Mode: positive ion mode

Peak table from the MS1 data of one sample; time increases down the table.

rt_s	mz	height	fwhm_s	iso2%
935	101.014	2.4e1	4	-
935	630.600	2.2e1	6	-
935	623.637	1.6e1	4	-
935	483.488	9.1e0	4	-
935	522.504	4.0e1	4	-
935	642.605	2.4e1	5	-
935	684.628	1.3e1	6	-
935	171.161	6.1e0	5	-
936	568.583	4.4e1	4	-
936	618.598	3.6e1	4	-
936	284.922	3.6e1	4	-
936	574.539	3.3e1	4	-
936	546.512	2.2e1	4	-
936	114.016	2.1e1	14	-
936	672.639	1.9e1	3	-
936	547.492	1.3e1	3	-
936	136.023	1.0e1	10	-
936	145.964	3.5e1	4	-
936	556.573	1.9e1	6	-
937	608.617	4.1e1	14	-
937	596.618	3.3e1	2	-
937	602.573	3.0e1	7	-
937	140.964	2.4e1	10	-
937	541.550	2.1e1	4	-
937	708.716	1.2e1	4	-
937	712.679	1.1e1	5	-
937	715.200	2.0e1	8	-
937	525.528	1.7e1	6	-
937	509.505	1.5e1	2	-
937	137.972	1.1e1	4	-
938	616.594	3.6e1	4	-
938	632.616	3.1e1	4	-
938	563.547	2.5e1	11	-
938	614.570	2.4e1	6	-
938	113.966	1.6e1	4	-
938	182.196	1.5e1	9	-
938	675.672	1.1e1	4	-
938	928.272	1.1e1	3	-
938	622.631	4.2e1	10	-
938	618.608	3.5e1	4	-
938	498.511	3.0e1	5	-
938	528.549	1.8e1	3	-
938	670.628	1.6e1	6	-
939	510.505	3.8e1	14	-
939	560.524	2.8e1	7	-
939	567.568	2.7e1	4	-
939	591.574	2.6e1	5	-
939	532.491	2.4e1	3	-
939	660.639	2.4e1	3	-
939	103.960	2.0e1	12	-
939	680.724	1.4e1	7	-
939	703.695	1.3e1	4	-
939	149.027	1.1e1	6	-
939	588.547	2.9e1	4	-
939	101.514	2.5e1	4	-
939	103.963	2.2e1	10	-
939	668.628	1.5e1	5	-
939	186.002	1.5e1	3	-
939	639.181	1.3e1	4	-
939	705.701	1.1e1	5	-
939	170.099	1.1e1	9	-
940	604.583	4.7e1	5	-
940	579.574	3.3e1	8	-
940	100.108	6.1e0	4	-
940	223.994	4.7e1	8	-
940	602.563	3.5e1	6	-
940	145.959	3.1e1	6	-
940	565.556	3.0e1	3	-
940	633.621	3.0e1	4	-
940	628.599	2.4e1	6	-
940	497.483	1.1e1	4	-
940	100.092	5.7e0	3	-
941	574.539	3.3e1	5	-
941	600.546	2.7e1	6	-
941	645.623	1.7e1	5	-
941	656.613	1.5e1	5	-
941	100.960	1.3e1	9	-
941	513.534	1.3e1	6	-
941	109.526	1.1e1	4	-
941	536.526	4.2e1	3	-
941	541.564	2.3e1	6	-
941	165.996	2.2e1	5	-
941	670.640	1.2e1	4	-
941	147.956	1.0e1	6	-
942	146.984	4.1e1	18	-
942	591.563	2.8e1	7	-
942	619.613	2.7e1	8	-
942	678.681	2.2e1	2	-
942	625.652	2.2e1	4	-
942	273.262	1.9e1	5	-
942	612.568	1.7e1	3	-
942	548.519	4.5e1	4	-
942	561.525	2.4e1	3	-
942	535.522	1.9e1	3	-
942	456.453	1.2e1	4	-
942	516.465	9.1e0	3	-
942	585.513	8.1e0	4	-
942	625.519	6.4e0	4	-
943	628.587	2.9e1	9	-
943	595.605	2.4e1	4	-
943	273.172	1.8e1	8	-
943	786.512	1.8e1	3	-
943	640.588	1.7e1	5	-
943	620.617	4.1e1	9	-
943	636.640	3.4e1	7	-
943	523.512	2.1e1	6	-
943	609.632	2.0e1	4	-
943	528.558	1.6e1	3	-
943	507.475	1.5e1	5	-
943	478.448	1.1e1	5	-
944	642.593	2.8e1	7	-
944	142.994	2.8e1	10	-
944	572.535	2.1e1	3	-
944	555.587	2.1e1	5	-
944	101.508	2.0e1	6	-
944	484.495	1.7e1	3	-
944	313.913	1.4e1	4	-
944	156.993	1.2e1	6	-
944	109.520	8.1e0	3	-
944	167.986	6.1e0	4	-
944	522.502	3.4e1	7	-
944	678.687	2.9e1	3	-
945	100.017	3.8e1	8	-
945	676.672	3.6e1	2	-
945	186.988	3.3e1	3	-
945	520.489	2.8e1	4	-
945	589.550	2.8e1	4	-
945	575.538	2.6e1	8	-
945	610.624	2.6e1	3	-
945	705.709	1.3e1	3	-
945	634.638	4.6e1	6	-
945	624.646	3.6e1	5	-
945	632.627	3.5e1	4	-
945	567.575	3.3e1	5	-
945	664.680	2.8e1	3	-
945	565.563	2.7e1	7	-
945	666.690	2.3e1	7	-
945	494.474	2.1e1	5	-
945	672.654	2.0e1	5	-
945	629.596	1.5e1	3	-
945	679.682	1.4e1	6	-
946	614.573	2.5e1	4	-
946	114.020	1.7e1	10	-
946	523.502	1.6e1	2	-
946	109.524	1.1e1	5	-
946	571.511	1.1e1	3	-
946	670.637	1.6e1	3	-
946	454.450	1.0e1	5	-
946	124.090	9.1e0	7	-
947	551.541	2.9e1	3	-
947	581.588	2.4e1	4	-
947	583.594	2.0e1	7	-
947	519.476	1.4e1	4	-
947	137.970	1.1e1	5	-
947	101.970	8.1e0	5	-
947	536.529	4.5e1	6	-
947	596.615	4.0e1	8	-
947	602.568	3.9e1	3	-
947	484.477	2.4e1	5	-
947	688.674	2.3e1	4	-
947	511.506	2.2e1	9	-
947	140.967	1.8e1	5	-
947	136.030	1.4e1	8	-
947	533.493	1.3e1	5	-
947	545.494	9.1e0	4	-
947	490.422	8.1e0	4	-
948	646.635	4.1e1	4	-
948	534.512	3.6e1	8	-
948	284.919	2.8e1	7	-
948	626.589	2.5e1	4	-
948	612.652	2.5e1	4	-
948	245.886	2.4e1	6	-
948	658.645	2.4e1	6	-
948	407.341	1.7e1	5	-
948	354.195	1.7e1	6	-
948	183.977	1.4e1	4	-
949	522.511	3.9e1	3	-
949	664.651	2.7e1	5	-
949	649.643	2.6e1	8	-
949	617.593	2.5e1	4	-
949	494.480	2.0e1	4	-
949	470.477	1.6e1	10	-
949	615.569	1.3e1	5	-
949	112.970	8.1e0	7	-
949	535.508	2.0e1	7	-
950	577.555	2.7e1	8	-
950	686.654	2.3e1	8	-
950	927.237	1.9e1	13	-
950	500.523	1.6e1	4	-
950	527.555	1.2e1	5	-
950	480.459	1.0e1	4	-
950	574.544	4.3e1	13	-
950	548.524	4.1e1	13	-
950	652.666	3.8e1	3	-
950	572.515	2.2e1	6	-
950	927.257	1.6e1	4	-
950	140.958	9.4e0	5	-
951	567.570	3.5e1	4	-
951	186.987	2.6e1	9	-
951	584.608	2.5e1	3	-
